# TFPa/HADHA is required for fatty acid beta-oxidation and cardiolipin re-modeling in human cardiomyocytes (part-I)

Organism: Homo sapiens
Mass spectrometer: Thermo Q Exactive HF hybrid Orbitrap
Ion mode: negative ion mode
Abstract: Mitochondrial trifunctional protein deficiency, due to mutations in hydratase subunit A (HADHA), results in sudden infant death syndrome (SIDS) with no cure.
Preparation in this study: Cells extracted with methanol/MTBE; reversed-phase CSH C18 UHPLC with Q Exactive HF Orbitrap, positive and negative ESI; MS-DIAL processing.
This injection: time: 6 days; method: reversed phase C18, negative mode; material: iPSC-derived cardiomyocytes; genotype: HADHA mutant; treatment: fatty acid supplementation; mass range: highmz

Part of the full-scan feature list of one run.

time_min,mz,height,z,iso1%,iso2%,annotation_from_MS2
4.78,1802.1505,5.6e5,1,105,62,
4.78,1798.1175,5.6e5,1,103,61,
4.78,1259.7998,3.4e5,1,76,31,
4.78,1727.1281,2.6e5,1,71,37,
4.78,1645.1268,1.5e5,-,-,-,
4.78,1509.0956,1.3e5,1,52,-,
4.79,1619.1112,2.4e6,1,98,50,
4.79,1508.0913,1.4e5,-,-,-,
4.80,1522.1066,2.9e5,1,94,-,
4.80,1726.1200,1.8e5,-,-,-,
4.80,1609.0658,3.8e5,1,103,56,
4.80,1524.1131,1.3e5,-,-,-,
4.81,1452.0433,3.4e5,1,88,41,
4.81,1751.1295,1.6e5,1,110,64,
4.82,1669.1275,1.5e6,1,106,58,
4.83,1502.0595,7.1e5,1,93,48,
4.84,1622.1366,3.6e6,1,96,52,
4.84,1572.1212,1.4e6,1,93,-,
4.84,1608.1220,1.2e6,1,100,52,
4.84,1558.1060,4.7e5,1,90,-,
4.84,1545.1682,1.7e5,1,91,40,
4.84,1704.1389,1.5e5,1,98,57,
4.84,1691.1284,1.3e5,1,50,-,
4.86,1530.0813,2.9e5,-,-,-,
4.86,1594.1049,2.6e5,-,-,-,
4.87,1528.0747,5.9e5,1,95,-,
4.87,1648.1515,6.5e5,1,90,50,
4.87,1595.1093,2.9e5,-,-,-,
4.87,1570.1003,2.8e5,1,94,-,
4.87,1645.1268,2.7e5,1,132,-,
4.87,1634.1381,2.3e5,1,102,54,
4.89,1478.0590,3.2e5,1,90,46,
4.89,1647.1378,2.8e5,-,-,-,
4.89,1598.1359,9.3e5,1,92,49,
4.89,1584.1216,3.6e5,1,98,49,
4.89,1554.0902,3.3e5,1,99,51,
4.89,1671.1422,2.1e5,1,105,57,
4.89,1674.1678,3.8e5,1,96,55,
4.89,1660.1536,1.6e5,1,95,52,
4.91,1504.0747,3.7e5,1,93,47,
4.91,1534.1043,2.5e5,1,94,47,
4.91,1624.1521,1.3e6,1,102,54,
4.91,1610.1374,5.0e5,1,100,54,
4.91,1551.1196,1.5e5,-,-,-,
4.93,1596.1179,4.2e5,1,103,-,
4.93,1574.1376,3.1e6,1,94,49,
4.93,1560.1218,9.4e5,1,96,49,
4.94,1908.8896,1.6e5,2,215,-,
4.96,1546.1060,3.1e6,1,95,-,
4.96,1496.0701,7.8e5,1,98,49,
4.96,1568.0873,2.4e5,1,97,-,
4.96,1507.0950,1.5e6,1,89,44,
4.96,1253.7731,5.2e5,-,-,-,
4.97,1500.0752,1.3e7,1,91,43,
4.97,1539.0844,2.7e6,1,90,43,
4.97,1578.0937,8.5e5,1,91,48,
4.97,1600.1570,5.1e5,1,97,58,
4.97,1489.0481,4.2e5,1,100,62,
4.97,1528.0578,3.9e5,1,94,-,
4.97,1254.7763,3.8e5,1,43,-,
4.97,1313.7947,2.7e5,1,67,-,
4.97,1424.0229,1.6e5,1,82,40,
4.97,1589.0938,1.4e5,1,87,-,
4.98,1586.1387,2.6e5,1,78,44,
4.99,1533.1113,8.7e5,1,93,46,
5.00,1572.1206,1.7e6,1,93,-,
5.00,1526.0919,2.7e5,1,97,-,
5.00,1594.1050,2.2e5,1,91,-,
5.00,1626.1681,7.8e5,1,100,56,
5.00,1612.1534,3.5e5,1,97,48,
5.00,1515.0639,4.1e5,1,95,47,
5.02,1548.1015,2.3e6,1,96,48,
5.02,1258.0303,1.4e5,1,78,38,
5.03,1530.0545,1.8e6,1,98,51,
5.03,1554.0744,9.8e5,1,89,-,
5.03,1279.8266,2.9e5,1,71,-,
5.03,1630.0982,1.4e5,1,97,-,
5.04,1522.0859,6.1e5,1,95,-,
5.04,1581.1160,2.0e5,-,-,-,
5.04,1552.0306,2.0e5,1,107,-,
5.04,1576.0565,1.7e5,1,109,-,
5.04,1604.0934,1.3e5,1,92,-,
5.04,1512.0440,3.6e5,1,94,51,
5.04,1480.0416,3.4e5,1,96,51,
5.06,1504.0677,2.2e5,1,88,-,
5.08,1499.0895,2.1e5,-,-,-,
5.08,1594.1315,2.5e5,1,98,-,
5.08,1601.1592,2.0e5,-,-,-,
5.08,1576.1282,2.0e5,1,58,-,
5.08,1586.1406,1.4e5,1,83,-,
5.08,1590.1558,1.3e5,1,82,46,
5.10,1608.1593,4.4e5,1,100,60,
5.10,1626.1694,6.2e5,1,98,57,
5.10,1612.1559,3.3e5,1,90,48,
5.10,1538.0803,1.5e5,-,-,-,
5.10,1602.1502,1.5e5,-,-,-,
5.11,1557.1095,5.3e5,-,-,-,
5.11,1506.0900,3.1e5,1,107,-,
5.11,1623.1549,1.3e5,-,-,-,
5.12,1524.1012,1.1e6,1,94,49,
5.12,1482.0553,3.3e5,1,92,47,
5.12,1558.1140,2.9e5,1,40,-,
5.12,1514.0589,2.7e5,1,97,46,
5.12,1634.1756,2.7e5,1,101,-,
5.12,1564.1082,1.5e5,1,91,51,
5.12,1606.1309,1.4e5,1,88,-,
5.12,1620.1455,1.4e5,1,97,-,
5.15,1582.1352,2.0e5,-,-,-,
5.15,1551.1194,1.9e5,1,42,14,
5.16,1599.1419,2.3e5,-,-,-,
5.16,1652.1901,1.3e5,1,96,60,
5.17,1610.1742,1.8e5,1,94,-,
5.17,1636.1838,1.8e5,1,83,75,
5.17,1583.1398,1.3e5,1,88,-,
5.20,1490.0979,1.1e6,1,94,48,
5.20,1488.0417,2.7e5,1,91,-,
5.20,1466.0807,1.7e5,1,42,-,
5.21,1639.1108,1.3e5,1,120,65,
5.21,1512.0634,4.2e5,1,93,71,
5.21,1496.0478,1.7e5,1,72,-,
5.22,1468.0135,7.8e5,1,91,43,
5.22,1464.0436,4.4e5,1,78,-,
5.22,1264.8245,2.9e5,-,-,-,
5.22,1985.3298,2.0e5,1,104,64,
5.22,1397.0071,1.9e5,1,72,-,
5.22,1370.0531,1.6e5,1,57,23,
5.22,1396.0126,1.3e5,-,-,-,
5.22,1449.0428,2.3e6,-,-,-,
5.22,1468.1153,1.8e5,1,93,43,
5.24,1446.0337,1.6e7,1,91,44,C82H147N2O14P2-
5.24,1261.8151,3.0e6,1,73,32,
5.24,1235.7994,1.1e6,1,70,26,
5.24,1516.1101,7.5e5,1,92,48,
5.24,1450.0457,6.4e5,1,22,6,
5.24,1369.0522,1.9e5,-,-,-,
5.24,1453.1118,4.5e6,1,94,46,
5.24,1536.1222,1.7e5,-,-,-,
5.25,1520.2188,4.4e5,1,116,57,
5.25,1542.1259,3.2e5,1,93,58,
5.25,1494.0240,2.0e5,1,104,-,
5.26,1472.0486,1.1e7,1,96,47,
5.26,1506.0890,6.6e5,1,92,48,
5.26,1564.0940,3.9e5,1,103,49,
5.26,1490.0606,2.4e5,1,93,-,
5.26,1571.1739,3.6e5,1,88,-,
5.26,1561.1272,2.0e5,-,-,-,
5.26,1271.0405,1.3e5,1,90,37,
5.27,1479.1273,4.2e6,1,94,47,
5.27,1591.1129,7.7e5,-,-,-,
5.27,1535.1134,3.4e5,-,-,-,
5.27,1538.0774,2.1e5,1,104,91,
5.27,1599.2101,1.5e5,1,89,48,
5.28,1624.1517,1.3e5,1,101,-,
5.28,1532.1046,1.6e6,1,96,51,
5.28,1590.1093,8.0e5,-,-,-,
5.28,1558.1194,5.7e5,1,100,51,
5.28,1592.1165,4.0e5,1,40,-,
5.28,1626.1623,1.5e5,1,71,-,
5.29,1498.0640,1.2e7,1,96,48,
5.29,1492.1162,1.4e5,1,97,39,
5.29,1524.0782,8.1e5,1,91,38,
5.29,1516.0743,5.1e5,1,86,45,
5.29,1520.0414,2.4e5,1,102,52,
5.29,1523.1763,2.3e5,1,85,38,
5.29,1562.1382,1.6e5,1,82,-,
5.30,1576.1482,4.8e5,1,73,-,
5.30,1348.0767,2.3e5,1,87,37,
5.31,1482.0906,3.9e6,1,96,47,
5.31,1574.1347,2.8e5,1,98,-,
5.33,1526.1398,2.6e6,1,91,47,
5.34,1512.1217,9.6e5,1,92,42,
5.34,1456.0745,1.9e5,1,94,-,
5.34,1432.0752,3.6e5,1,82,45,
5.34,1588.1572,1.3e5,1,98,-,
5.34,1602.1660,3.5e5,1,97,53,
5.35,1508.1058,8.2e5,1,93,-,
5.36,1538.1381,8.0e5,1,91,45,
5.36,1552.1536,2.3e6,1,96,50,
5.36,1510.1135,5.5e5,-,-,-,
5.36,1458.0900,4.2e5,1,90,44,
5.36,1628.1833,3.2e5,1,98,58,
5.36,1600.1497,1.8e5,1,90,-,
5.36,1271.0405,1.4e5,1,76,54,
5.38,1660.1721,2.1e5,1,100,62,
5.40,1578.1679,1.9e7,1,95,49,
5.40,1567.1631,4.5e5,-,-,-,
5.41,1486.1092,2.1e5,1,34,14,
5.41,1564.1533,2.5e6,1,98,52,
5.41,1500.1012,5.6e5,1,87,48,
5.41,1550.1164,2.9e5,1,85,-,
5.41,1568.1676,1.3e5,1,21,-,
5.44,1496.1061,1.7e5,1,87,47,
5.44,1628.1830,1.3e6,1,103,-,
5.44,1614.1683,3.0e5,1,97,-,
5.45,1604.1839,2.8e6,1,98,52,
5.45,1526.1159,7.0e5,1,92,-,
5.45,1278.0357,1.4e5,1,78,36,
5.46,1590.1691,7.2e5,1,99,54,
5.46,1678.2001,1.3e5,1,114,-,
5.47,1304.0510,2.5e6,1,87,39,
5.47,1286.0405,1.4e6,1,86,44,
5.47,1654.2000,1.0e6,1,101,57,
5.47,1534.1205,4.5e5,1,105,52,
5.47,1330.0659,3.8e5,1,89,46,
5.47,1640.1853,3.4e5,1,100,57,
5.47,1274.0405,3.3e5,1,96,41,
5.47,1576.1331,2.7e5,1,92,-,
5.47,1228.0201,1.8e5,1,87,38,
5.48,1630.1987,2.5e6,1,96,54,
5.48,1552.1316,1.2e6,1,101,51,
5.48,1616.1845,8.9e5,1,89,46,
5.48,1680.2136,1.8e5,1,99,46,
5.49,1262.0405,6.5e5,1,86,40,
5.51,1254.0358,1.7e6,1,83,36,
5.51,1511.1242,4.5e5,1,53,20,
5.51,1602.1629,2.0e5,1,86,-,
5.51,1626.1683,1.3e5,1,75,-,
5.52,1442.0592,2.2e5,1,90,-,
5.52,1585.1236,1.5e5,-,-,-,
5.52,1476.1019,5.7e5,1,95,47,
5.53,1502.1171,1.8e6,1,93,44,
5.53,1434.0551,7.5e5,1,83,41,C78H151N2O16P2-
5.53,1444.1308,2.2e5,1,108,52,
5.54,1537.1398,1.9e5,1,47,20,
5.54,1584.1189,1.6e5,-,-,-,
5.54,1454.0563,1.3e5,1,93,-,
5.54,1522.1209,1.5e5,1,97,48,
5.56,1484.0701,1.6e6,1,95,-,
5.56,1494.1313,2.2e5,1,115,62,
5.56,1506.0642,1.8e5,1,72,-,
5.56,1634.1310,1.4e5,-,-,-,
5.57,1552.1318,2.5e6,1,97,52,
5.57,1505.0765,2.0e5,-,-,-,
5.57,1635.1366,1.4e5,-,-,-,
5.57,1281.8006,2.0e5,-,-,-,
5.57,1460.0705,2.1e5,1,89,47,
5.57,1492.0748,4.1e5,1,99,-,
5.58,1534.0855,7.0e6,1,96,49,
5.58,1528.1298,6.6e5,1,79,37,
5.58,1330.0665,5.7e5,1,85,40,
5.58,1578.1474,5.0e5,1,91,52,
5.58,1556.0617,3.8e5,1,105,58,
5.58,1282.8033,1.6e5,1,43,15,
5.58,1341.8263,1.3e5,1,74,32,
5.60,1510.0862,3.9e6,1,93,45,
5.60,1306.0653,1.5e5,1,90,32,
5.61,1486.0841,1.1e6,1,82,42,
5.61,1560.0998,8.8e5,1,94,47,
5.61,1484.1049,4.2e5,1,101,-,
5.61,1532.0659,3.3e5,1,92,-,
5.61,1514.0994,1.8e5,-,-,-,
5.63,1460.1061,2.8e5,1,92,-,
5.63,1508.0657,1.7e5,1,94,-,
5.64,1544.1049,1.4e5,1,82,-,
5.66,1518.0887,4.8e5,1,90,-,
5.66,1516.0660,2.3e5,1,88,-,
5.66,1524.0694,2.0e5,1,100,-,
5.66,1333.8359,1.5e5,1,80,-,
5.69,1476.0807,1.7e6,1,91,45,
5.69,1502.0955,1.6e6,1,98,48,
5.69,1494.0944,1.3e6,1,92,47,
5.69,1468.0795,6.3e5,1,92,-,
5.69,1526.0896,3.9e5,1,87,-,
5.69,1520.1207,3.5e5,1,73,-,
5.69,1498.0567,1.6e5,1,105,-,
5.69,1287.0723,2.0e6,1,90,41,
5.69,1261.0569,1.3e6,1,90,40,
5.69,1470.1298,5.9e5,-,-,-,
5.69,1450.0649,5.0e5,1,88,44,
5.69,1279.0672,4.9e5,1,84,40,
5.69,1444.1125,2.9e5,1,94,39,
5.69,1546.1576,1.9e5,1,69,-,
5.69,1462.1235,1.7e5,1,94,43,
5.69,1311.0718,1.7e5,1,86,-,
5.71,1536.1363,3.8e5,1,96,58,
5.71,1471.1325,4.9e5,1,49,17,
5.71,1544.1397,1.8e5,1,100,-,
5.73,1562.1533,8.6e5,1,98,-,
5.73,1313.0864,2.2e5,1,91,42,
5.73,1590.1868,1.9e5,1,69,-,
5.74,1564.1609,4.5e5,1,40,16,
5.74,1529.1139,3.7e5,1,56,-,
5.74,1589.1731,2.3e5,-,-,-,
5.75,1588.1702,2.3e5,-,-,-,
5.75,1496.1442,1.0e6,-,-,-,
5.75,1522.1583,3.1e5,1,82,43,
5.75,1616.2210,2.7e5,1,95,-,
5.75,1602.2118,1.4e5,1,100,48,
5.76,1497.1471,9.8e5,-,-,-,
5.76,1618.2278,1.6e5,-,-,-,
5.76,1578.1412,1.4e5,1,90,-,
5.77,1498.1509,5.1e5,1,42,16,
5.77,1426.0621,4.2e5,1,86,-,
5.77,1550.2085,2.3e5,1,95,48,
5.77,1486.1230,1.6e5,1,85,-,
5.78,1420.1129,3.3e5,1,88,41,
5.78,1289.8466,1.8e5,1,75,33,
5.79,1226.0412,3.6e5,1,74,30,
5.79,1512.1387,2.5e5,1,94,-,
5.81,1263.8311,2.2e6,1,75,31,
5.81,1446.1291,6.9e5,1,90,41,
5.81,1376.0482,3.5e5,1,85,39,
5.81,1514.1496,1.9e5,1,63,-,
5.81,1444.0738,1.4e5,1,79,-,
5.82,1252.0565,3.7e6,1,82,34,
5.82,1402.0640,3.5e6,1,86,40,C78H151N2O14P2-
5.82,1424.0463,6.4e5,1,90,-,
5.82,1538.1522,4.0e5,1,93,48,
5.82,1494.0868,2.7e5,1,83,-,
5.82,1492.0763,1.9e5,1,87,-,
5.82,1473.1445,1.7e5,1,40,-,
5.83,1470.0895,9.9e5,1,95,42,
5.84,1474.0600,5.2e5,1,98,51,
5.84,1320.0819,3.4e5,1,84,40,
5.85,1452.0807,6.9e6,1,92,45,
5.85,1302.0717,4.0e6,1,86,38,
5.85,1520.1047,1.5e6,1,96,46,
5.85,1278.0710,3.2e5,1,91,36,
5.85,1542.0854,1.3e5,1,94,-,
5.85,1328.0872,2.0e5,1,94,37,
5.85,1490.0956,1.4e5,1,88,-,
5.87,1428.0799,7.7e5,1,93,44,
5.87,1502.0956,9.7e6,1,96,52,
5.87,1479.0994,3.4e6,1,51,-,
5.87,1528.1094,2.5e6,1,100,50,
5.87,1524.0749,5.0e5,1,102,61,
5.87,1482.1057,2.2e5,1,37,20,
5.87,1397.0825,1.7e5,1,96,48,
5.89,1478.0959,3.6e6,-,-,-,C84H155N2O14P2-
5.90,1509.1753,8.7e5,1,95,62,
5.90,1562.1505,7.8e5,1,102,59,
5.90,1481.1056,6.1e5,-,-,-,
5.90,1546.1198,4.8e5,1,97,49,
5.90,1456.0988,3.7e5,1,36,9,
5.90,1496.1059,3.2e5,1,83,44,
5.90,1500.0760,2.9e5,1,93,-,
5.90,1554.1215,2.3e5,1,102,59,
5.90,1507.1159,1.8e5,-,-,-,
5.90,1550.0899,1.7e5,1,103,46,
5.90,1527.0886,1.3e5,-,-,-,
5.90,1588.1681,3.4e5,1,103,61,
5.91,1535.1910,4.4e5,1,103,50,
5.91,1485.1752,5.6e5,1,91,51,
5.91,1538.1512,4.7e5,1,99,55,
5.91,1523.1179,2.9e5,-,-,-,
5.91,1572.1365,1.4e5,1,99,51,
5.93,1353.8621,1.9e5,1,85,39,
5.93,1606.1736,1.6e5,1,103,63,
5.93,1629.2535,1.3e5,1,97,-,
5.93,1553.2019,2.0e5,1,100,-,
5.94,1632.2134,1.6e5,1,107,-,
5.95,1579.2369,2.0e5,1,93,43,
5.96,1488.1368,5.5e5,1,94,53,
5.96,1512.1345,2.5e5,1,100,-,
5.96,1568.1880,2.3e5,1,88,36,
5.96,1462.1186,1.3e5,1,85,100,
5.99,1608.2174,4.4e5,1,98,59,
5.99,1514.1518,4.8e5,1,91,45,
5.99,1594.2043,2.4e5,1,97,47,
5.99,1541.1709,1.7e5,1,50,16,
6.00,1530.1488,2.6e5,1,96,51,
6.00,1658.2912,1.7e5,-,-,-,
6.02,1579.2171,2.5e5,1,96,54,
6.02,1496.1071,2.3e5,1,91,-,
6.02,1657.2860,1.7e5,-,-,-,
6.02,1703.2232,1.3e5,1,55,27,
6.04,1556.1640,4.6e6,1,95,50,
6.04,1538.1175,2.4e6,1,97,50,
6.04,1634.2310,1.7e6,1,100,54,
6.04,1582.1780,7.3e5,1,99,50,
6.04,1620.2161,7.3e5,1,100,52,
6.04,1319.0983,6.4e5,1,86,42,
6.04,1564.1309,4.6e5,1,100,49,
6.04,1639.1661,3.0e5,1,56,28,
6.06,1638.1536,2.7e5,-,-,-,
6.06,1660.2470,2.3e5,1,106,63,
6.06,1560.0952,1.8e5,1,107,61,
6.09,1488.1014,7.7e5,1,93,-,
6.09,1506.1486,9.7e5,1,94,46,
6.09,1511.0851,2.0e5,-,-,-,
6.09,1541.1726,1.7e5,-,-,-,
6.09,1588.1513,1.5e5,-,-,-,
6.10,1510.0782,2.1e5,-,-,-,
6.10,1540.1664,1.7e5,-,-,-,
6.10,1589.1547,1.4e5,-,-,-,
6.11,1438.0867,5.5e5,1,88,41,
6.11,1460.0680,2.5e5,1,82,41,
6.12,1494.0875,2.2e5,1,93,-,
6.13,1486.0831,1.6e5,1,94,-,
6.13,1472.1071,5.4e5,1,92,45,
6.13,1284.0830,1.7e5,1,81,37,
6.14,1464.1021,4.9e5,1,89,41,
6.14,1566.1853,2.0e5,1,100,55,
6.14,1542.1808,1.7e5,1,64,28,
6.14,1528.1112,3.0e5,1,95,57,
6.14,1523.1181,2.2e5,-,-,-,
6.16,1506.1262,1.6e6,1,96,45,
6.16,1318.1031,1.6e6,1,91,42,
6.16,1520.1021,7.1e5,1,98,65,
6.16,1514.1062,3.4e5,-,-,-,
